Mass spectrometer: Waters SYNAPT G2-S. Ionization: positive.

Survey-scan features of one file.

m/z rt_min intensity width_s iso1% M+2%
1003.713 9.23 1.8e3 14 - -
1018.752 9.23 1.3e3 35 69 -
909.722 9.23 1.1e3 10 - -
986.774 9.23 1.0e3 11 - -
963.798 9.23 8.6e2 11 - -
388.394 9.23 7.4e2 29 - -
275.164 9.23 6.5e2 6 - -
700.520 9.25 4.3e3 8 66 -
744.546 9.25 3.6e3 8 55 -
846.651 9.25 1.7e3 4 - -
997.784 9.25 1.5e3 11 - -
968.775 9.25 1.3e3 23 - -
1017.693 9.25 9.8e2 15 85 -
945.734 9.25 8.7e2 31 - -
1016.748 9.25 8.5e2 18 - -
749.546 9.25 7.9e2 9 - -
672.525 9.26 5.9e3 4 36 -
612.468 9.26 3.2e3 7 31 25
908.706 9.26 3.0e3 31 58 -
1001.740 9.26 2.7e3 22 - -
283.263 9.26 2.3e3 10 - -
1005.808 9.26 1.5e3 19 - -
1046.752 9.26 1.3e3 19 - -
765.509 9.26 1.3e3 7 - -
677.426 9.26 1.1e3 6 - -
973.721 9.26 9.0e2 16 - -
631.494 9.26 8.6e2 46 - -
738.572 9.26 8.6e2 23 - -
1035.822 9.26 7.8e2 17 - -
777.540 9.26 7.7e2 28 - -
1021.782 9.26 7.4e2 25 - -
1005.751 9.26 7.0e2 6 - -
628.499 9.28 6.7e3 4 - -
814.589 9.28 6.5e3 7 56 19
858.615 9.28 4.4e3 6 53 18
656.494 9.28 4.0e3 8 38 23
959.719 9.28 4.0e3 30 - -
760.561 9.28 3.5e3 8 33 -
902.642 9.28 3.1e3 5 - -
589.369 9.28 1.4e3 5 - -
